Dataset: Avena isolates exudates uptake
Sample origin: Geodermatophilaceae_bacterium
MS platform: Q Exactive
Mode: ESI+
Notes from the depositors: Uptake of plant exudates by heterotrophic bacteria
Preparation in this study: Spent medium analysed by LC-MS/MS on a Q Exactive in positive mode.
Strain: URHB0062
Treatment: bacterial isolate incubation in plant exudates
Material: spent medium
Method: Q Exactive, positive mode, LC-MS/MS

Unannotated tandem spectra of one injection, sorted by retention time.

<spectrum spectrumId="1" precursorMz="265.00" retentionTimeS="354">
<mass_to_charge>196.9673 212.8734 223.9774 237.9936 241.9881 251.9834 255.9797 256.0042</mass_to_charge>
<RelativeIntensity>49 11 681 20 1000 17 15 250</RelativeIntensity>
</spectrum>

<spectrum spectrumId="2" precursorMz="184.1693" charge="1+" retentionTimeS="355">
<mass_to_charge>58.0662 72.0455 84.0818 95.0861 101.9510 102.0921 103.0950 128.1075 129.1109 184.1700</mass_to_charge>
<RelativeIntensity>57 102 24 19 29 1000 29 871 31 296</RelativeIntensity>
</spectrum>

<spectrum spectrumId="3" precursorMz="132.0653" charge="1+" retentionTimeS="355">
<mass_to_charge>58.0662 59.0740 60.0454 68.0505 72.0454 73.0294 85.0293 86.0609 114.0555 132.0660</mass_to_charge>
<RelativeIntensity>174 116 1000 48 81 170 54 55 76 261</RelativeIntensity>
</spectrum>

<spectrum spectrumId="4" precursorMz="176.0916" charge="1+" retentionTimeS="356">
<mass_to_charge>69.0344 87.0449 90.0558 98.0608 116.0711 126.0554 145.0288 149.0240 158.0817 176.0924</mass_to_charge>
<RelativeIntensity>38 610 150 1000 71 320 159 48 85 144</RelativeIntensity>
</spectrum>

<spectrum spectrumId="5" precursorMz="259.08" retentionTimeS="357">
<mass_to_charge>69.0345 69.0708 81.0344 85.0293 97.0292 98.0325 115.0396 127.0395 135.1174 153.1275</mass_to_charge>
<RelativeIntensity>451 51 21 82 1000 45 37 116 56 116</RelativeIntensity>
</spectrum>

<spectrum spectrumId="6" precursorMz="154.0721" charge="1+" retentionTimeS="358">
<mass_to_charge>95.0611 109.0514 126.0780 127.0814 136.0623 137.0463 154.0728</mass_to_charge>
<RelativeIntensity>23 35 967 23 281 17 1000</RelativeIntensity>
</spectrum>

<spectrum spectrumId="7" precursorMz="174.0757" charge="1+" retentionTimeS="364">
<mass_to_charge>57.0345 61.0295 84.0452 85.0292 91.0399 96.0450 114.0554 115.0396 156.0654 174.0766</mass_to_charge>
<RelativeIntensity>95 66 1000 211 79 58 65 119 68 356</RelativeIntensity>
</spectrum>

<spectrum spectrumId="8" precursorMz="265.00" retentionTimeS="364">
<mass_to_charge>98.8604 134.0602 185.1732 196.9663 223.9775 237.9923 241.9879 245.8213 251.9848 256.0035</mass_to_charge>
<RelativeIntensity>11 21 14 14 535 14 1000 10 20 293</RelativeIntensity>
</spectrum>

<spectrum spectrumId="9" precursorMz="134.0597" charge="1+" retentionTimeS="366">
<mass_to_charge>57.0345 69.0344 73.0293 79.0551 91.0551 93.0706 106.0658 107.0861 116.0500 134.0604</mass_to_charge>
<RelativeIntensity>94 86 118 167 280 106 396 73 131 1000</RelativeIntensity>
</spectrum>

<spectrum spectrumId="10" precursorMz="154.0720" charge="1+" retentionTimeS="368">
<mass_to_charge>69.0707 95.0611 109.0514 125.0715 126.0779 127.0814 136.0622 137.0460 137.0722 154.0727</mass_to_charge>
<RelativeIntensity>19 34 33 30 961 24 267 16 45 1000</RelativeIntensity>
</spectrum>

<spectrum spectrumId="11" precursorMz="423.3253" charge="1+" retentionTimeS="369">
<mass_to_charge>95.0863 109.1017 119.0860 147.1172 175.1486 187.1487 199.1488 203.1439 205.1592 423.3267</mass_to_charge>
<RelativeIntensity>239 176 233 418 203 226 238 263 281 1000</RelativeIntensity>
</spectrum>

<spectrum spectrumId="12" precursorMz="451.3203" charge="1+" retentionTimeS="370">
<mass_to_charge>95.0864 107.0861 109.1019 121.1018 145.1016 147.1175 205.1595 213.1280 231.1389 451.3214</mass_to_charge>
<RelativeIntensity>347 311 335 359 349 670 1000 351 319 981</RelativeIntensity>
</spectrum>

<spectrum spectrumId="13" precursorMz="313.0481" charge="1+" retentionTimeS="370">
<mass_to_charge>74.0247 91.0551 149.0239 180.0118 197.0148 210.0224 211.0258 212.0380 213.0406 313.0493</mass_to_charge>
<RelativeIntensity>44 165 50 44 106 570 25 1000 27 288</RelativeIntensity>
</spectrum>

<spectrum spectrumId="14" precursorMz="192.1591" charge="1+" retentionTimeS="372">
<mass_to_charge>58.0661 97.0292 98.0970 116.1076 125.0237 133.0652 134.1179 156.1388 174.1494 192.1600</mass_to_charge>
<RelativeIntensity>23 218 190 162 50 59 50 39 321 1000</RelativeIntensity>
</spectrum>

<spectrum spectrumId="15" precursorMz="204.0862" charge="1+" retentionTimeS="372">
<mass_to_charge>60.0454 62.0610 85.0292 97.0292 126.0554 144.0659 149.0237 156.0661 168.0659 204.0874</mass_to_charge>
<RelativeIntensity>374 111 211 395 472 1000 239 130 123 154</RelativeIntensity>
</spectrum>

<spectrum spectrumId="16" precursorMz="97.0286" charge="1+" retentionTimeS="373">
<mass_to_charge>53.0033 69.0345 70.0659 71.0137 97.0292</mass_to_charge>
<RelativeIntensity>46 192 17 16 1000</RelativeIntensity>
</spectrum>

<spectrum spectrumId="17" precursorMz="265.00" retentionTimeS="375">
<mass_to_charge>196.9666 223.9774 241.9880 242.9886 251.9831 256.0037 265.0040</mass_to_charge>
<RelativeIntensity>16 474 1000 12 10 273 882</RelativeIntensity>
</spectrum>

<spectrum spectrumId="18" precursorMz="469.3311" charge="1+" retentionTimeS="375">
<mass_to_charge>95.0862 145.1014 147.1172 175.1488 187.1487 205.1594 213.1277 223.1694 231.1386 469.3329</mass_to_charge>
<RelativeIntensity>237 313 260 354 374 805 359 638 555 1000</RelativeIntensity>
</spectrum>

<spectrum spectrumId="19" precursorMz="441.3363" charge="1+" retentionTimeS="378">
<mass_to_charge>173.1331 175.1486 185.1329 187.1485 199.1484 203.1435 205.1592 223.1699 423.3274 441.3376</mass_to_charge>
<RelativeIntensity>522 605 542 527 832 917 780 560 685 1000</RelativeIntensity>
</spectrum>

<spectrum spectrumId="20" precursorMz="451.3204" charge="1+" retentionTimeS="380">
<mass_to_charge>95.0862 107.0862 111.0811 147.1171 185.1331 187.1486 205.1593 213.1280 231.1386 451.3218</mass_to_charge>
<RelativeIntensity>320 243 244 511 268 291 695 293 240 1000</RelativeIntensity>
</spectrum>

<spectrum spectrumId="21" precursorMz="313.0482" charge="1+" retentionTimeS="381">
<mass_to_charge>74.0246 91.0551 166.0505 180.0113 197.0144 210.0224 211.0264 212.0380 213.0420 313.0497</mass_to_charge>
<RelativeIntensity>33 46 25 46 112 457 34 1000 65 306</RelativeIntensity>
</spectrum>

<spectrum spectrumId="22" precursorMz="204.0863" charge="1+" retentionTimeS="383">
<mass_to_charge>60.0454 97.0291 126.0555 127.0394 144.0659 149.0239 156.0660 168.0658 186.0766 204.0871</mass_to_charge>
<RelativeIntensity>396 376 497 44 1000 84 105 173 58 118</RelativeIntensity>
</spectrum>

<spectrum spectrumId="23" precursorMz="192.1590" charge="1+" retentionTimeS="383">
<mass_to_charge>59.0502 87.0448 89.0604 97.0291 98.0972 116.1075 134.1182 174.1492 175.0395 192.1599</mass_to_charge>
<RelativeIntensity>75 210 54 55 192 189 71 317 57 1000</RelativeIntensity>
</spectrum>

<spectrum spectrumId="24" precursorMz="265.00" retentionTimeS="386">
<mass_to_charge>152.0573 196.9669 223.9773 237.9939 241.9879 251.9831 256.0038 257.1982</mass_to_charge>
<RelativeIntensity>15 44 537 16 1000 36 262 10</RelativeIntensity>
</spectrum>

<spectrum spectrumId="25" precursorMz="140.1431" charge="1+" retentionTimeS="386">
<mass_to_charge>58.0662 59.0614 59.0695 98.0608 140.1437</mass_to_charge>
<RelativeIntensity>1000 33 23 141 154</RelativeIntensity>
</spectrum>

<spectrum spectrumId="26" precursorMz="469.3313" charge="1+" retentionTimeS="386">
<mass_to_charge>107.0863 119.0860 145.1017 147.1174 175.1488 187.1481 205.1591 223.1698 231.1392 469.3324</mass_to_charge>
<RelativeIntensity>249 262 250 377 306 431 808 621 573 1000</RelativeIntensity>
</spectrum>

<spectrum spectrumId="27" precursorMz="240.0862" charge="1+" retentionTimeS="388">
<mass_to_charge>60.0455 69.0344 97.0292 104.0349 107.0498 119.0497 137.0604 147.0446 194.0282 222.0227</mass_to_charge>
<RelativeIntensity>202 249 344 1000 567 541 271 262 240 356</RelativeIntensity>
</spectrum>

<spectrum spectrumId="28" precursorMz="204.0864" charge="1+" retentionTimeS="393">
<mass_to_charge>60.0455 97.0292 98.0607 126.0555 144.0659 149.0240 156.0659 168.0662 186.0764 204.0870</mass_to_charge>
<RelativeIntensity>347 346 59 505 1000 83 99 134 57 134</RelativeIntensity>
</spectrum>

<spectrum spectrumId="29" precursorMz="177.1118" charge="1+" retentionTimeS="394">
<mass_to_charge>57.0346 57.0710 85.0657 86.0692 88.0224 103.0762 130.1230 145.0290 149.0239 159.1020</mass_to_charge>
<RelativeIntensity>70 1000 879 35 66 110 35 39 47 190</RelativeIntensity>
</spectrum>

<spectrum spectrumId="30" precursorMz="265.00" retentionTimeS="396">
<mass_to_charge>148.9652 152.0568 196.9659 223.9773 230.1969 237.9928 241.9880 256.0038 258.2705</mass_to_charge>
<RelativeIntensity>10 19 18 497 16 13 1000 283 10</RelativeIntensity>
</spectrum>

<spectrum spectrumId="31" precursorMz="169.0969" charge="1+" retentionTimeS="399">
<mass_to_charge>83.0613 84.0453 87.0449 96.0816 98.0607 124.0763 126.0556 142.0869 151.0871 169.0977</mass_to_charge>
<RelativeIntensity>1000 382 347 100 75 103 70 87 55 779</RelativeIntensity>
</spectrum>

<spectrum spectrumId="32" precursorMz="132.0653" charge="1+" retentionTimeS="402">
<mass_to_charge>58.0662 60.0455 61.0406 68.0505 72.0453 73.0293 85.0293 86.0610 114.0556 132.0660</mass_to_charge>
<RelativeIntensity>22 1000 149 41 83 133 44 48 108 267</RelativeIntensity>
</spectrum>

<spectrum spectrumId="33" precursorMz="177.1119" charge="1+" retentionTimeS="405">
<mass_to_charge>57.0345 57.0710 58.0743 85.0657 88.0224 98.9850 103.0761 149.0239 159.1021</mass_to_charge>
<RelativeIntensity>27 1000 13 707 111 19 111 102 166</RelativeIntensity>
</spectrum>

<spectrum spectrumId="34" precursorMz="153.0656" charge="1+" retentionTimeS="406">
<mass_to_charge>58.0662 59.0740 69.0709 81.0708 93.0706 95.0864 109.0768 135.0557 135.1173 153.0662</mass_to_charge>
<RelativeIntensity>107 139 108 90 74 96 74 1000 97 518</RelativeIntensity>
</spectrum>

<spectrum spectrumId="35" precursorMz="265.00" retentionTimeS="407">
<mass_to_charge>74.0618 196.9660 221.9980 223.9774 237.9917 241.9880 242.9869 247.1342 256.0038</mass_to_charge>
<RelativeIntensity>11 19 12 369 18 1000 12 15 294</RelativeIntensity>
</spectrum>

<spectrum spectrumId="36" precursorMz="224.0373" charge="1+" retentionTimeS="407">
<mass_to_charge>53.9423 58.9962 69.0707 86.9909 87.9081 120.0450 171.8506 178.0330 192.0659 224.0383</mass_to_charge>
<RelativeIntensity>26 39 68 35 27 775 29 490 41 1000</RelativeIntensity>
</spectrum>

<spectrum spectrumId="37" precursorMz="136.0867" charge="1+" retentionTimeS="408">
<mass_to_charge>68.0504 69.0458 82.0536 93.0711 95.0612 96.0645 107.0611 109.0765 119.0615 136.0872</mass_to_charge>
<RelativeIntensity>49 51 50 15 1000 16 42 23 16 348</RelativeIntensity>
</spectrum>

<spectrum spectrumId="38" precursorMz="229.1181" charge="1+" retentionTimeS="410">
<mass_to_charge>68.9774 116.0710 118.1601 229.1192</mass_to_charge>
<RelativeIntensity>40 45 50 1000</RelativeIntensity>
</spectrum>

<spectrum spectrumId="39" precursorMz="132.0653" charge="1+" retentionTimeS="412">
<mass_to_charge>60.0455 68.0505 72.0453 73.0294 84.0453 85.0292 86.0611 96.0453 114.0555 132.0661</mass_to_charge>
<RelativeIntensity>1000 43 71 156 36 40 64 39 98 253</RelativeIntensity>
</spectrum>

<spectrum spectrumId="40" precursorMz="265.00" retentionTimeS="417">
<mass_to_charge>79.0461 223.9775 241.9881 256.0038</mass_to_charge>
<RelativeIntensity>12 359 1000 264</RelativeIntensity>
</spectrum>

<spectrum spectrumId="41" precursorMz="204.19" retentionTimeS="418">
<mass_to_charge>57.0709 62.0610 63.0644 85.0657 102.0920 103.0953 104.0966 124.1206 149.0237 204.1866</mass_to_charge>
<RelativeIntensity>48 524 114 44 1000 800 63 53 209 804</RelativeIntensity>
</spectrum>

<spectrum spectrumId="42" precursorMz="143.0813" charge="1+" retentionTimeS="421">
<mass_to_charge>55.0554 60.0455 60.0818 62.0611 81.0456 83.0864 95.0611 101.9506 125.0714 143.0818</mass_to_charge>
<RelativeIntensity>48 48 73 390 655 53 410 44 718 1000</RelativeIntensity>
</spectrum>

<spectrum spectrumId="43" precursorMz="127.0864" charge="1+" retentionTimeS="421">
<mass_to_charge>67.0428 69.0344 70.0662 81.0343 81.0706 89.8638 109.0767 110.0807 127.0870</mass_to_charge>
<RelativeIntensity>18 24 198 29 20 17 1000 31 868</RelativeIntensity>
</spectrum>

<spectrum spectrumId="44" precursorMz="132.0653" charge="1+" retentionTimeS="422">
<mass_to_charge>58.0662 60.0454 68.0505 72.0453 73.0294 85.0291 86.0607 87.0451 114.0558 132.0660</mass_to_charge>
<RelativeIntensity>33 1000 54 87 128 30 29 37 100 236</RelativeIntensity>
</spectrum>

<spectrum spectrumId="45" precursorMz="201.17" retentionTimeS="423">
<mass_to_charge>62.0611 85.0656 102.0920 115.0872 123.1174 141.1390 142.1231 146.1179 184.1450 201.1716</mass_to_charge>
<RelativeIntensity>355 40 1000 23 39 28 88 40 84 225</RelativeIntensity>
</spectrum>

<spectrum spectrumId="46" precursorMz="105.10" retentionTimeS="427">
<mass_to_charge>58.0661 60.0818 61.0851</mass_to_charge>
<RelativeIntensity>106 1000 65</RelativeIntensity>
</spectrum>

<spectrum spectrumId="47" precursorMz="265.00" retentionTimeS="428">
<mass_to_charge>93.0567 111.0452 131.0478 136.0975 223.9777 224.8432 241.9880 256.0030 265.0038</mass_to_charge>
<RelativeIntensity>34 42 35 42 372 43 1000 312 832</RelativeIntensity>
</spectrum>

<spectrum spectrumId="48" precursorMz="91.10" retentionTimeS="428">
<mass_to_charge>57.0584 70.0661 72.0817 73.0850</mass_to_charge>
<RelativeIntensity>13 69 1000 100</RelativeIntensity>
</spectrum>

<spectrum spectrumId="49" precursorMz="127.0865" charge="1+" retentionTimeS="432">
<mass_to_charge>58.0662 70.0661 71.0615 84.0818 85.0770 86.0609 95.0613 109.0767 110.0797 127.0870</mass_to_charge>
<RelativeIntensity>28 109 28 292 26 97 29 1000 34 953</RelativeIntensity>
</spectrum>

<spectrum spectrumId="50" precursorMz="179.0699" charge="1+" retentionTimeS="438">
<mass_to_charge>57.0345 68.9200 79.0551 88.0224 93.8622 105.0341 106.0375 107.9575 123.0446 179.0713</mass_to_charge>
<RelativeIntensity>137 14 93 73 13 1000 71 14 254 291</RelativeIntensity>
</spectrum>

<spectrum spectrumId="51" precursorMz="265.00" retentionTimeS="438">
<mass_to_charge>223.9778 241.9877 256.0037</mass_to_charge>
<RelativeIntensity>300 1000 128</RelativeIntensity>
</spectrum>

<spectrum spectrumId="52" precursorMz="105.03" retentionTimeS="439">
<mass_to_charge>53.0397 58.0662 60.0818 61.0851</mass_to_charge>
<RelativeIntensity>35 101 1000 51</RelativeIntensity>
</spectrum>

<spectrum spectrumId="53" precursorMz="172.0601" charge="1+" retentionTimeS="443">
<mass_to_charge>82.0296 82.0659 84.0452 89.0718 98.0609 100.0400 126.0555 128.0347 154.0503 172.0609</mass_to_charge>
<RelativeIntensity>180 148 132 148 115 179 1000 641 316 726</RelativeIntensity>
</spectrum>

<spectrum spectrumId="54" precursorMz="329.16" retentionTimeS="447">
<mass_to_charge>85.9955 98.9849 155.9925 174.9922 176.9900 267.0492 320.3382 329.1575</mass_to_charge>
<RelativeIntensity>41 1000 38 296 96 38 43 799</RelativeIntensity>
</spectrum>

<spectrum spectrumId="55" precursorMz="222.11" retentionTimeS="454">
<mass_to_charge>58.0661 98.9761 116.9867 119.0499 134.9964 140.0028 178.1230 222.1131</mass_to_charge>
<RelativeIntensity>369 34 153 269 45 49 427 1000</RelativeIntensity>
</spectrum>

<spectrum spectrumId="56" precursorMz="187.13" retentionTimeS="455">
<mass_to_charge>83.0864 88.0223 130.9389 166.0994 169.0973 187.1268</mass_to_charge>
<RelativeIntensity>110 1000 28 26 35 542</RelativeIntensity>
</spectrum>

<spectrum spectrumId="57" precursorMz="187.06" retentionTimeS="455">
<mass_to_charge>57.9863 60.0578 71.0546 83.0863 88.0224 104.9932 187.0582</mass_to_charge>
<RelativeIntensity>16 15 16 135 813 35 1000</RelativeIntensity>
</spectrum>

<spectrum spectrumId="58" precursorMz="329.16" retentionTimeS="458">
<mass_to_charge>67.0879 79.0326 98.9849 174.9925 176.9901 292.1661 329.1563</mass_to_charge>
<RelativeIntensity>38 44 1000 229 90 52 311</RelativeIntensity>
</spectrum>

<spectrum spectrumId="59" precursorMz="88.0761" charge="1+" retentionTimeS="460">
<mass_to_charge>56.0504 70.0661 71.0694 72.0453 72.0817 72.9988 88.0765</mass_to_charge>
<RelativeIntensity>5 297 8 38 115 5 1000</RelativeIntensity>
</spectrum>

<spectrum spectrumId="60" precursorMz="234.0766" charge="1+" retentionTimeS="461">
<mass_to_charge>52.9073 53.0485 112.0739 144.9935 234.0768</mass_to_charge>
<RelativeIntensity>50 54 318 1000 631</RelativeIntensity>
</spectrum>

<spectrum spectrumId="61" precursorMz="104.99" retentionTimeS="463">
<mass_to_charge>58.0661 60.0818 61.0852</mass_to_charge>
<RelativeIntensity>131 1000 40</RelativeIntensity>
</spectrum>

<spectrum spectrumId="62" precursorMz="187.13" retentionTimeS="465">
<mass_to_charge>56.9526 83.0865 88.0224 104.9934 105.0484 128.1073 142.0691 187.1267</mass_to_charge>
<RelativeIntensity>16 166 1000 81 32 22 25 475</RelativeIntensity>
</spectrum>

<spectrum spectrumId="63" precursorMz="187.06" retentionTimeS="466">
<mass_to_charge>83.0863 88.0224 104.9929 105.0487 130.9394 142.0686 187.0582</mass_to_charge>
<RelativeIntensity>40 300 14 12 9 29 1000</RelativeIntensity>
</spectrum>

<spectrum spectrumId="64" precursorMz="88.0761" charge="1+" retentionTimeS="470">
<mass_to_charge>70.0661 72.0454 72.0818 88.0765</mass_to_charge>
<RelativeIntensity>278 39 103 1000</RelativeIntensity>
</spectrum>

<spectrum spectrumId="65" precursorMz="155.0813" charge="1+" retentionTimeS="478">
<mass_to_charge>59.0739 89.9941 95.0611 109.0763 137.0713 138.0743 155.0819</mass_to_charge>
<RelativeIntensity>34 27 690 30 1000 43 817</RelativeIntensity>
</spectrum>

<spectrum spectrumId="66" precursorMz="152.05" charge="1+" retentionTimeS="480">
<mass_to_charge>53.9638 58.0662 59.0741 135.0555 152.0472</mass_to_charge>
<RelativeIntensity>33 334 286 80 1000</RelativeIntensity>
</spectrum>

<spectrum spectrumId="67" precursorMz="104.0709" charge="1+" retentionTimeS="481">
<mass_to_charge>58.0662 59.0695 60.0818 104.0713</mass_to_charge>
<RelativeIntensity>1000 22 22 184</RelativeIntensity>
</spectrum>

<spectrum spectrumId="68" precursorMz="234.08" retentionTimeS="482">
<mass_to_charge>50.9954 57.0710 70.0554 98.9198 112.0739 144.9935 234.0770</mass_to_charge>
<RelativeIntensity>42 42 44 46 301 1000 605</RelativeIntensity>
</spectrum>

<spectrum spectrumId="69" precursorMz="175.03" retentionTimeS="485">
<mass_to_charge>59.0502 98.9850 103.9348 128.1018 129.0221 129.1051 140.0795 156.0654 157.0169 175.0272</mass_to_charge>
<RelativeIntensity>15 117 16 82 109 1000 36 26 251 350</RelativeIntensity>
</spectrum>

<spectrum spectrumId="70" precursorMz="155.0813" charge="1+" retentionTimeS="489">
<mass_to_charge>73.0768 95.0611 96.0647 102.9771 109.0766 123.0563 137.0713 155.0819</mass_to_charge>
<RelativeIntensity>40 885 36 32 48 33 1000 733</RelativeIntensity>
</spectrum>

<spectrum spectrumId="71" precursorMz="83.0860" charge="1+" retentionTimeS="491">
<mass_to_charge>53.0032 53.9987 55.0553 56.0587 83.0864</mass_to_charge>
<RelativeIntensity>110 14 1000 18 161</RelativeIntensity>
</spectrum>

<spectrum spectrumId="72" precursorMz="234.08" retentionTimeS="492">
<mass_to_charge>61.8987 88.0222 100.9043 112.0741 144.9933 174.9098 234.0775</mass_to_charge>
<RelativeIntensity>29 31 35 298 1000 34 646</RelativeIntensity>
</spectrum>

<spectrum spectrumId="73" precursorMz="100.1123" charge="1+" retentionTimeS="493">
<mass_to_charge>53.0396 55.0553 59.0614 83.0864 84.0894 100.1128</mass_to_charge>
<RelativeIntensity>13 409 130 1000 39 263</RelativeIntensity>
</spectrum>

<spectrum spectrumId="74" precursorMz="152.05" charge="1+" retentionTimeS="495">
<mass_to_charge>51.0389 58.0662 58.9596 59.0740 100.0417 107.0497 134.0607 152.0477</mass_to_charge>
<RelativeIntensity>20 236 25 300 24 53 36 1000</RelativeIntensity>
</spectrum>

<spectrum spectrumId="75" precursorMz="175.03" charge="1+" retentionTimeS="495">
<mass_to_charge>98.9851 128.1014 129.0219 129.1051 148.1273 157.0169 175.0274</mass_to_charge>
<RelativeIntensity>359 61 274 1000 45 737 965</RelativeIntensity>
</spectrum>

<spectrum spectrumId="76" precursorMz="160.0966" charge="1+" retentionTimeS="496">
<mass_to_charge>70.0661 84.0254 88.0766 114.0556 114.0919 118.9680 133.0653 142.0865 150.1865 160.0973</mass_to_charge>
<RelativeIntensity>336 8 19 44 521 17 17 57 9 1000</RelativeIntensity>
</spectrum>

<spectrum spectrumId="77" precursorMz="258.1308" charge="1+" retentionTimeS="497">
<mass_to_charge>58.0662 155.0682 171.0633 177.1854 197.2382 258.1320</mass_to_charge>
<RelativeIntensity>59 578 1000 33 30 744</RelativeIntensity>
</spectrum>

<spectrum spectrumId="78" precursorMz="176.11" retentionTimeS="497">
<mass_to_charge>63.0447 98.9850 129.0219 129.1051 134.0521 140.0806 149.0239 157.0168 158.0201 159.0139</mass_to_charge>
<RelativeIntensity>16 82 35 1000 18 21 83 138 21 45</RelativeIntensity>
</spectrum>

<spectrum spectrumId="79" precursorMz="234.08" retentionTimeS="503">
<mass_to_charge>52.9668 79.9063 112.0737 127.9280 144.9933 234.0772</mass_to_charge>
<RelativeIntensity>37 42 415 49 1000 634</RelativeIntensity>
</spectrum>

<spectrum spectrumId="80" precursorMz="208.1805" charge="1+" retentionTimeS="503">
<mass_to_charge>70.0661 72.0818 84.0816 96.0817 120.0815 135.0807 137.1077 139.1234 191.1544 208.1812</mass_to_charge>
<RelativeIntensity>1000 881 257 147 344 153 78 380 301 522</RelativeIntensity>
</spectrum>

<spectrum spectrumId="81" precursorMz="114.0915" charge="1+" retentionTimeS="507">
<mass_to_charge>68.0505 69.0709 70.0660 72.0816 79.0551 95.0612 96.0815 97.0767 98.0606 114.0920</mass_to_charge>
<RelativeIntensity>20 47 22 12 61 16 40 37 14 1000</RelativeIntensity>
</spectrum>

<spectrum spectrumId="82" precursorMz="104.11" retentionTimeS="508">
<mass_to_charge>58.0662 60.0818 67.0684 85.9725 104.1077</mass_to_charge>
<RelativeIntensity>196 166 8 8 1000</RelativeIntensity>
</spectrum>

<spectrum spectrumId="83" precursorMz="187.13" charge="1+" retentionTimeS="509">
<mass_to_charge>62.9827 83.0864 88.0224 98.0227 104.9929 105.0490 130.9387 143.0083 174.8236 187.1270</mass_to_charge>
<RelativeIntensity>53 189 1000 24 230 31 23 26 23 417</RelativeIntensity>
</spectrum>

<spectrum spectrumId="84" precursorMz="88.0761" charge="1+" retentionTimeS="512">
<mass_to_charge>70.0661 71.0695 72.0453 72.0817 88.0765</mass_to_charge>
<RelativeIntensity>282 5 32 150 1000</RelativeIntensity>
</spectrum>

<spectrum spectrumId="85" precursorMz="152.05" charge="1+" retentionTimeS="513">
<mass_to_charge>58.0661 59.0740 73.8976 134.0602 152.0477</mass_to_charge>
<RelativeIntensity>250 309 29 82 1000</RelativeIntensity>
</spectrum>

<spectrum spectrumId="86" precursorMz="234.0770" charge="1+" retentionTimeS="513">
<mass_to_charge>56.0808 83.9787 97.0707 97.1296 99.9487 112.0739 125.9582 133.8508 144.9934 234.0770</mass_to_charge>
<RelativeIntensity>27 29 34 35 32 266 34 33 1000 481</RelativeIntensity>
</spectrum>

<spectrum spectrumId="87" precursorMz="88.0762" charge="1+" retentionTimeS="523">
<mass_to_charge>70.0661 71.0693 72.0453 72.0817 88.0765</mass_to_charge>
<RelativeIntensity>312 6 45 169 1000</RelativeIntensity>
</spectrum>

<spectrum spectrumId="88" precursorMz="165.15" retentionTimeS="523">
<mass_to_charge>88.1068 101.0091 119.0194 120.0205 124.0246 137.0299 142.0353 143.0367 148.1275 160.0460</mass_to_charge>
<RelativeIntensity>812 88 537 72 140 112 1000 117 453 99</RelativeIntensity>
</spectrum>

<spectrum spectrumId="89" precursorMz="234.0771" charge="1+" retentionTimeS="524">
<mass_to_charge>76.9321 112.0736 115.0176 144.9933 234.0772</mass_to_charge>
<RelativeIntensity>35 348 46 1000 583</RelativeIntensity>
</spectrum>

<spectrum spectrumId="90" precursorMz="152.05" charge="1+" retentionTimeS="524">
<mass_to_charge>58.0662 59.0740 60.0778 134.0607 140.9366 152.0478</mass_to_charge>
<RelativeIntensity>188 275 37 50 41 1000</RelativeIntensity>
</spectrum>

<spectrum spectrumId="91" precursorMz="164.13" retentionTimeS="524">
<mass_to_charge>87.1005 88.1067 119.0194 120.1024 124.0250 137.0299 142.0353 148.1273 160.0453 164.1287</mass_to_charge>
<RelativeIntensity>71 709 341 159 91 86 825 486 138 1000</RelativeIntensity>
</spectrum>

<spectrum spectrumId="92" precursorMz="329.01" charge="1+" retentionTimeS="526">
<mass_to_charge>66.9548 98.9849 101.9560 104.9931 174.9924 176.9903</mass_to_charge>
<RelativeIntensity>31 1000 31 156 151 46</RelativeIntensity>
</spectrum>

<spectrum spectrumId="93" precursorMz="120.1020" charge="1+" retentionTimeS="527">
<mass_to_charge>60.0455 88.0896 90.9453 102.0921 120.1024</mass_to_charge>
<RelativeIntensity>35 17 17 605 1000</RelativeIntensity>
</spectrum>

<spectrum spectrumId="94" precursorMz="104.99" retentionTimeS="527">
<mass_to_charge>58.0661 60.0818 70.0663 88.0762</mass_to_charge>
<RelativeIntensity>646 1000 378 204</RelativeIntensity>
</spectrum>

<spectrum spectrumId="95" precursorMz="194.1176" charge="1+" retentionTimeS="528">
<mass_to_charge>58.0662 89.0605 135.0446 149.0605 194.1181</mass_to_charge>
<RelativeIntensity>209 66 305 17 1000</RelativeIntensity>
</spectrum>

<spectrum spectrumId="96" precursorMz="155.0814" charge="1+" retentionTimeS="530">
<mass_to_charge>58.0661 95.0612 101.0299 109.0772 131.9618 137.0714 149.9724 155.0817</mass_to_charge>
<RelativeIntensity>25 726 23 32 109 1000 103 550</RelativeIntensity>
</spectrum>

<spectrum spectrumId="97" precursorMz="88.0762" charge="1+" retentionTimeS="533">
<mass_to_charge>70.0661 72.0454 72.0817 88.0765</mass_to_charge>
<RelativeIntensity>280 42 168 1000</RelativeIntensity>
</spectrum>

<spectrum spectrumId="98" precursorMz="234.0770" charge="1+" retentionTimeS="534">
<mass_to_charge>54.7637 60.2492 69.1726 76.1627 82.3662 83.4928 112.0738 144.9933 156.6490 234.0770</mass_to_charge>
<RelativeIntensity>50 57 60 59 57 53 310 1000 52 679</RelativeIntensity>
</spectrum>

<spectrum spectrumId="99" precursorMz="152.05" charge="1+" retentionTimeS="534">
<mass_to_charge>58.0662 59.0740 70.9963 126.0704 134.0601 135.0551 152.0475</mass_to_charge>
<RelativeIntensity>256 324 37 43 70 54 1000</RelativeIntensity>
</spectrum>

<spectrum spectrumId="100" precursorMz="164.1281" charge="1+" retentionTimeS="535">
<mass_to_charge>88.1068 102.0920 119.0194 120.1025 124.0248 137.0302 142.0354 148.1272 160.0459 164.1286</mass_to_charge>
<RelativeIntensity>73 74 245 110 56 42 472 53 61 1000</RelativeIntensity>
</spectrum>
